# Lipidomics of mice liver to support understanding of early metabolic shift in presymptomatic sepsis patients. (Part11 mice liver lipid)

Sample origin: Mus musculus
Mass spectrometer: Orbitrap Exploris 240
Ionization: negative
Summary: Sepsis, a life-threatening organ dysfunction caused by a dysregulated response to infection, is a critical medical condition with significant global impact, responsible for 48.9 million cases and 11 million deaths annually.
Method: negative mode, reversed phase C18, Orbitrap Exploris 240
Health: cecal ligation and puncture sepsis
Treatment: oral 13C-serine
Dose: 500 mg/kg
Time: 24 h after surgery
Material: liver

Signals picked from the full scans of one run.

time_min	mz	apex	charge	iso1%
13.14	594.122	6.7e4	-	-
13.15	833.664	8.5e4	-	-
13.16	831.659	1.6e5	-	-
13.16	1241.137	1.4e5	1	84
13.16	212.911	1.1e5	-	-
13.17	240.059	3.4e5	-	-
13.17	311.169	3.2e5	-	-
13.17	201.071	2.7e5	-	-
13.17	203.074	2.6e5	-	-
13.17	1143.237	1.5e5	-	-
13.17	300.902	1.4e5	-	-
13.17	805.643	1.3e5	-	-
13.17	1228.150	1.3e5	-	-
13.17	848.592	1.2e5	-	-
13.17	227.495	1.1e5	-	-
13.17	593.122	1.1e5	-	-
13.17	566.835	9.9e4	-	-
13.17	1216.100	9.3e4	-	-
13.17	817.615	8.5e4	-	-
13.17	942.499	8.0e4	-	-
13.17	1211.163	7.2e4	-	-
13.17	278.908	5.8e4	-	-
13.18	224.027	2.8e5	-	-
13.18	1219.216	2.8e5	-	-
13.18	241.056	2.7e5	-	-
13.18	812.542	2.7e5	-	-
13.18	225.025	2.7e5	-	-
13.18	926.610	2.6e5	1	74
13.18	800.624	2.6e5	-	-
13.18	1125.270	2.5e5	1	107
13.18	508.876	2.4e5	-	-
13.18	1144.237	2.4e5	1	57
13.18	801.628	2.3e5	1	57
13.18	1213.252	2.1e5	1	81
13.18	248.900	1.8e5	-	-
13.18	1139.155	1.6e5	1	82
13.18	832.660	1.4e5	-	-
13.18	1237.221	1.4e5	-	-
13.18	259.934	1.4e5	-	-
13.18	826.640	1.3e5	-	-
13.18	1112.248	1.3e5	1	96
13.18	994.596	1.2e5	-	-
13.18	827.644	1.2e5	-	-
13.18	790.596	1.2e5	-	-
13.18	1238.140	1.0e5	-	-
13.18	1056.568	1.0e5	-	-
13.18	874.511	9.9e4	-	-
13.18	988.581	9.2e4	1	84
13.18	456.863	8.9e4	-	-
13.18	634.821	8.9e4	-	-
13.18	1202.134	8.8e4	-	-
13.18	875.611	8.4e4	-	-
13.18	1226.147	7.9e4	1	120
13.19	1199.187	2.8e5	1	101
13.19	297.047	2.8e5	-	-
13.19	1198.188	2.1e5	-	-
13.19	1203.137	1.8e5	-	-
13.19	297.153	1.8e5	-	-
13.19	1240.136	1.7e5	-	-
13.19	884.637	1.4e5	-	-
13.19	1239.223	1.4e5	-	-
13.19	894.155	1.3e5	1	70
13.19	1211.263	1.2e5	1	102
13.19	1217.104	1.2e5	-	-
13.19	1061.138	1.1e5	-	-
13.19	893.155	1.1e5	-	-
13.19	430.859	1.1e5	-	-
13.19	1182.204	1.1e5	1	99
13.19	1115.211	9.6e4	-	-
13.19	498.847	8.7e4	-	-
13.19	802.512	8.5e4	-	-
13.19	804.106	8.4e4	-	-
13.19	1143.157	7.6e4	-	-
13.19	291.200	7.4e4	-	-
13.19	1213.158	6.8e4	-	-
13.20	1079.188	2.9e5	1	84
13.20	1003.169	2.6e5	1	82
13.20	1072.167	2.3e5	1	77
13.20	1001.171	2.1e5	-	-
13.20	1071.167	1.8e5	-	-
13.20	636.557	1.7e5	-	-
13.20	803.105	9.9e4	-	-
13.20	1063.135	9.2e4	-	-
13.20	1205.133	7.9e4	-	-
13.20	362.873	6.4e4	-	-
13.22	707.528	2.6e5	1	38
13.22	778.356	1.3e5	-	-
13.22	991.203	1.2e5	1	69
13.22	781.357	6.9e4	-	-
13.22	752.560	5.7e4	-	-
13.22	1207.717	5.5e4	-	-
13.23	1185.734	1.8e5	1	89
13.23	654.546	1.3e5	-	-
13.23	779.488	1.2e5	1	58
13.23	492.109	9.9e4	-	-
13.23	504.135	7.8e4	-	-
13.23	271.921	5.9e4	-	-
13.23	1031.187	5.8e4	-	-
13.24	652.544	2.3e5	-	-
13.24	653.547	1.8e5	-	-
13.24	679.562	1.1e5	-	-
13.24	730.561	9.4e4	1	58
13.25	263.889	6.2e4	-	-
13.26	843.660	3.0e5	1	60
13.26	1011.200	2.0e5	1	92
13.26	609.329	6.5e4	-	-
13.27	911.647	1.0e5	1	51
13.27	1163.216	5.6e4	-	-
13.28	862.557	2.6e5	1	59
13.28	494.245	2.4e5	1	21
13.28	820.586	1.8e5	1	55
13.28	930.545	9.9e4	1	58
13.28	924.528	8.1e4	1	56
13.28	992.515	7.9e4	1	53
13.28	228.960	7.0e4	-	-
13.28	467.190	6.5e4	-	-
13.29	817.644	2.6e5	1	57
13.29	565.281	1.4e5	1	45
13.29	1030.191	1.2e5	-	-
13.29	494.106	9.7e4	-	-
13.29	885.636	6.4e4	1	72
13.30	852.657	1.2e5	1	63
13.30	857.674	9.7e4	1	82
13.30	970.193	9.5e4	-	-
13.30	205.840	8.5e4	-	-
13.30	842.628	7.2e4	-	-
13.30	257.819	6.8e4	-	-
13.32	892.641	6.5e4	1	61
13.32	215.868	6.2e4	-	-
13.34	688.588	1.4e5	1	45
13.34	678.557	7.4e4	-	-
13.35	616.224	6.3e4	-	-
13.37	609.557	1.9e5	1	49
13.37	612.557	1.0e5	1	54
13.37	599.528	8.9e4	1	54
13.37	207.837	8.1e4	-	-
13.37	677.545	7.9e4	-	-
13.37	602.528	5.8e4	-	-
13.37	1180.198	5.8e4	-	-
13.38	846.623	1.7e5	1	57
13.38	1089.158	1.4e5	1	64
13.38	626.547	1.0e5	1	36
13.38	838.558	9.2e4	-	-
13.38	792.612	6.1e4	-	-
13.38	1291.167	5.9e4	1	85
13.38	706.821	5.9e4	-	-
13.39	770.570	3.2e5	1	51
13.39	1085.138	1.4e5	1	86
13.39	1015.198	1.3e5	1	47
13.39	1153.188	9.3e4	-	-
13.39	1155.184	7.6e4	-	-
13.39	326.188	5.9e4	-	-
13.40	1139.155	2.9e5	1	101
13.40	1231.202	1.3e5	1	78
13.40	1088.155	1.3e5	-	-
13.40	1061.138	1.3e5	1	92
13.40	1119.208	1.1e5	1	46
13.40	1229.205	1.0e5	-	-
13.40	870.562	7.5e4	1	58
13.40	846.563	6.7e4	-	-
13.40	1219.802	6.1e4	-	-
13.41	828.590	1.0e5	1	49
13.41	535.288	9.7e4	-	-
13.41	1084.147	9.3e4	-	-
13.41	255.822	6.6e4	-	-
13.42	951.233	2.8e5	1	74
13.42	1019.220	7.5e4	1	101
13.42	955.234	5.6e4	-	-
13.44	1013.200	3.4e5	1	57
13.44	306.919	1.2e5	-	-
13.44	910.655	7.6e4	-	-
13.46	692.340	2.6e5	1	29
13.46	644.851	1.1e5	-	-
13.46	818.627	7.2e4	1	55
13.47	660.824	5.9e4	-	-
13.48	624.557	1.4e5	1	51
13.48	294.954	1.1e5	-	-
13.48	641.547	8.6e4	-	-
13.48	572.852	7.5e4	-	-
13.48	1100.089	7.1e4	1	100
13.48	463.896	6.2e4	-	-
13.48	462.879	5.8e4	-	-
13.49	1024.176	2.8e5	-	-
13.49	232.915	1.4e5	-	-
13.49	436.877	1.1e5	-	-
13.49	452.922	9.1e4	-	-
13.49	614.528	8.7e4	-	-
13.49	1152.189	8.2e4	-	-
13.49	1154.187	8.1e4	-	-
13.49	650.868	8.0e4	-	-
13.49	692.543	7.8e4	-	-
13.49	492.898	6.7e4	-	-
13.49	1126.180	6.7e4	1	79
13.49	240.929	5.6e4	-	-
13.50	576.863	1.6e5	-	-
13.50	650.572	1.0e5	-	-
13.50	893.156	9.5e4	-	-
13.50	1038.197	5.8e4	-	-
13.51	327.921	6.5e4	-	-
13.51	374.906	6.3e4	-	-
13.52	804.590	1.5e5	1	43
13.52	728.560	9.5e4	-	-
13.52	504.865	9.1e4	-	-
13.52	395.908	7.3e4	-	-
13.52	868.643	6.9e4	-	-
13.52	664.588	5.7e4	-	-
13.53	582.880	1.5e5	-	-
13.53	815.178	1.4e5	1	83
13.53	906.229	1.2e5	1	66
13.53	905.228	1.1e5	-	-
13.53	593.122	8.7e4	-	-
13.53	964.212	8.5e4	-	-
13.53	743.138	7.1e4	-	-
13.53	520.910	6.5e4	-	-
13.53	277.184	5.9e4	-	-
13.54	384.935	9.6e4	-	-
13.54	757.543	8.5e4	-	-
13.54	744.139	5.8e4	1	65
13.54	442.893	5.6e4	-	-
13.56	1083.183	2.1e5	-	-
13.56	608.331	1.4e5	-	-
13.57	1026.163	3.3e5	-	-
13.57	1005.167	2.3e5	-	-
13.57	803.105	1.7e5	-	-
13.57	1231.202	1.6e5	-	-
13.57	804.107	1.5e5	-	-
13.57	893.156	1.3e5	1	66
13.59	676.588	1.0e5	-	-
13.59	581.526	7.5e4	-	-
13.60	1253.149	3.1e5	1	99
13.60	778.575	2.5e5	-	-
13.60	201.071	2.4e5	-	-
13.60	874.664	2.4e5	1	83
13.60	203.074	2.2e5	-	-
13.60	942.648	2.1e5	1	54
13.60	909.636	1.5e5	-	-
13.60	1191.594	1.5e5	-	-
13.60	910.642	1.5e5	-	-
13.60	977.604	1.2e5	-	-
13.60	1051.604	1.1e5	1	77
13.60	1179.195	1.0e5	-	-
13.61	1199.287	3.3e5	-	-
13.61	241.056	2.6e5	-	-
13.61	983.620	2.6e5	1	61
13.61	1293.236	2.3e5	1	113
13.61	1123.607	2.2e5	1	103
13.61	387.097	2.1e5	-	-
13.61	1252.150	1.9e5	-	-
13.61	973.649	1.9e5	1	52
13.61	1009.622	1.8e5	1	93
13.61	1286.279	1.8e5	1	106
13.61	1045.590	1.7e5	1	68
13.61	941.637	1.6e5	-	-
13.61	1301.169	1.5e5	1	119
13.61	844.642	1.4e5	1	60
13.61	971.653	1.4e5	1	58
13.61	834.621	1.3e5	-	-
13.61	1259.582	1.3e5	-	-
13.61	1285.283	1.3e5	-	-
13.61	1041.635	1.1e5	-	-
13.61	931.615	1.0e5	1	79
13.61	1077.609	9.1e4	1	98
13.61	1119.592	7.3e4	-	-
13.61	543.224	7.1e4	-	-
13.62	961.617	2.0e5	1	72
13.62	1129.622	1.1e5	1	72
13.62	1188.267	1.1e5	-	-
13.62	227.495	1.1e5	-	-
13.62	1025.591	1.0e5	-	-
13.63	821.631	2.9e5	1	51
13.63	889.618	2.3e5	-	-
13.63	1177.182	1.9e5	1	70
13.63	1036.624	1.6e5	-	-
13.63	1175.183	1.6e5	1	98
13.63	1097.593	1.4e5	1	69
13.63	943.203	1.2e5	-	-
13.63	1085.127	1.1e5	1	65
13.63	1192.597	1.1e5	-	-
13.63	1053.609	1.1e5	-	-
13.63	973.588	8.8e4	-	-
13.64	1027.161	3.3e5	1	65
13.64	815.178	3.3e5	1	75
13.64	1029.604	2.2e5	1	62
13.64	1035.621	1.5e5	-	-
13.64	1153.187	1.4e5	1	78
13.64	957.604	9.1e4	-	-
13.64	1151.189	8.5e4	-	-
13.64	313.054	5.9e4	-	-
13.65	657.512	2.1e5	-	-
13.65	608.331	1.3e5	-	-
13.65	1229.205	1.3e5	1	103
13.65	730.337	9.6e4	-	-
13.65	1232.201	9.5e4	1	77
13.65	495.221	7.3e4	-	-
13.66	725.498	1.6e5	1	42
13.66	928.623	9.1e4	-	-
13.66	728.339	6.8e4	-	-
13.66	228.960	5.8e4	-	-
13.71	683.528	3.0e5	1	42
13.71	751.514	2.4e5	1	35
13.71	755.489	1.8e5	1	47
13.71	780.591	8.9e4	1	61
13.71	756.353	8.7e4	-	-
13.71	754.357	7.7e4	1	44
13.71	682.532	7.3e4	-	-
13.71	754.576	7.1e4	1	53
13.71	673.502	5.9e4	-	-
13.73	733.543	2.5e5	1	42
13.73	801.531	1.5e5	1	43
13.73	805.507	1.3e5	1	42
13.73	806.370	5.9e4	-	-
13.73	679.507	5.8e4	-	-
13.74	1065.222	8.4e4	1	96
13.74	804.373	6.2e4	-	-
13.76	1019.221	3.3e5	-	-
13.76	593.122	2.7e5	1	54
13.76	906.229	2.1e5	1	83
13.76	968.224	1.5e5	1	86
13.76	743.139	1.4e5	1	64
13.76	639.128	1.4e5	1	65
13.76	1028.160	9.0e4	-	-
13.76	261.892	8.3e4	-	-
13.77	941.205	2.5e5	1	89
13.77	905.228	2.1e5	-	-
13.77	1217.135	8.7e4	-	-
13.77	964.211	7.7e4	-	-
13.78	1218.135	1.1e5	1	105
13.79	756.591	1.6e5	1	41
13.79	207.837	6.9e4	-	-
13.80	772.586	2.6e5	1	42
13.80	735.553	9.2e4	1	41
13.81	651.550	2.8e5	1	53
13.81	778.567	2.2e5	1	63
13.81	734.547	1.1e5	-	-
13.81	752.550	1.1e5	-	-
13.81	753.552	8.6e4	1	42
13.81	708.534	8.4e4	-	-
13.81	743.448	7.6e4	1	63
13.83	753.476	6.5e4	-	-
13.83	535.289	5.7e4	-	-
13.84	965.195	2.6e5	-	-
13.84	927.677	1.6e5	1	60
13.84	1055.244	1.1e5	1	95
13.84	990.646	1.1e5	1	65
13.84	1169.238	1.0e5	-	-
13.84	1235.146	9.8e4	1	96
13.84	1380.109	8.7e4	1	67
13.84	1172.236	7.4e4	-	-
13.84	849.659	7.2e4	1	55
13.84	995.664	6.6e4	1	69
13.84	502.138	6.2e4	-	-
13.84	570.846	5.5e4	-	-
13.85	527.447	2.8e5	1	38
13.85	966.196	2.6e5	1	89
13.85	709.540	1.6e5	1	54
13.85	871.662	1.5e5	1	72
13.85	777.530	1.5e5	-	-
13.85	1237.144	1.2e5	1	76
13.85	781.504	1.2e5	1	56
13.85	221.842	7.4e4	-	-
13.85	877.143	6.9e4	-	-
13.85	1085.129	6.7e4	-	-
13.85	782.370	6.4e4	-	-
13.86	818.628	3.3e5	1	65
13.86	896.644	2.1e5	1	82
13.86	833.674	1.7e5	1	83
13.86	964.630	6.7e4	1	79
13.86	737.594	5.7e4	1	64
13.89	761.566	1.3e5	-	-
13.89	760.565	1.1e5	-	-
13.89	779.491	9.3e4	1	61
13.89	769.463	9.0e4	1	69
13.89	716.600	7.6e4	-	-
13.89	706.821	5.6e4	-	-
13.90	530.867	7.1e4	-	-
13.91	871.691	6.9e4	1	68
13.91	770.797	5.7e4	-	-
13.92	1055.246	3.2e5	1	87
13.92	744.139	3.1e5	1	62
13.92	965.195	3.0e5	1	90
13.92	203.087	2.9e5	-	-
13.92	1261.287	2.1e5	1	97
13.92	1369.254	1.9e5	1	54
13.92	1361.290	1.8e5	1	60
13.92	1093.220	1.8e5	1	73
13.92	1274.309	1.7e5	1	81
13.92	1092.222	1.5e5	-	-
13.92	1169.238	1.5e5	1	100
13.92	1260.286	1.4e5	-	-
13.92	1091.222	1.4e5	-	-
13.92	1273.303	1.2e5	-	-
13.92	1346.223	1.2e5	1	113
13.92	1367.257	1.1e5	1	98
13.92	1332.250	1.0e5	-	-
13.92	387.097	9.9e4	-	-
13.92	1350.176	9.7e4	1	121
13.92	1388.175	8.8e4	1	73
13.92	316.887	7.1e4	-	-
13.94	1336.198	3.1e5	1	118
13.94	913.662	2.7e5	1	67
